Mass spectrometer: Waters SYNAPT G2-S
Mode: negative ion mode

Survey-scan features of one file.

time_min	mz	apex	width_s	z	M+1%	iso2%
13.09	892.471	6.4e2	14	-	-	-
13.09	802.458	5.9e2	27	-	-	-
13.09	477.279	5.2e2	15	-	-	-
13.09	725.529	4.5e2	16	-	-	-
13.09	806.573	4.1e2	10	-	-	-
13.09	780.587	3.8e2	8	1	44	-
13.09	674.582	3.7e2	17	1	68	-
13.11	714.505	3.2e3	29	1	49	-
13.11	684.606	1.3e3	23	1	45	23
13.11	504.307	6.1e2	51	-	-	-
13.11	730.561	4.7e2	3	-	-	-
13.11	711.624	4.5e2	7	-	-	-
13.11	780.550	4.1e2	19	-	-	-
13.11	761.530	4.0e2	16	-	-	-
13.11	928.586	3.9e2	5	-	-	-
13.13	874.577	1.2e3	18	-	-	-
13.13	744.496	6.9e2	20	-	-	-
13.13	864.451	6.1e2	9	-	-	-
13.13	341.306	5.2e2	6	-	-	-
13.13	794.500	5.0e2	5	-	-	-
13.13	803.574	5.0e2	12	-	-	-
13.13	771.520	4.3e2	15	-	-	-
13.13	736.525	3.9e2	27	-	-	-
13.13	304.236	3.9e2	21	-	-	-
13.14	801.457	8.1e2	9	-	-	-
13.14	534.355	6.4e2	18	1	42	-
13.14	738.512	5.7e2	13	-	-	-
13.14	874.473	3.9e2	14	-	-	-
13.16	869.477	5.4e2	18	-	-	-
13.16	663.443	4.9e2	42	-	-	-
13.18	703.542	5.1e2	19	-	-	-
13.18	717.529	4.0e2	16	-	-	-
13.21	859.534	5.3e2	10	-	-	-
13.22	624.205	5.6e2	8	-	-	-
13.22	865.488	4.4e2	9	-	-	-
13.26	760.554	1.2e3	9	1	40	-
13.26	752.519	6.4e2	17	-	-	-
13.26	803.572	3.9e2	6	-	-	-
13.26	605.374	3.8e2	4	-	-	-
13.27	777.549	2.2e3	17	-	-	-
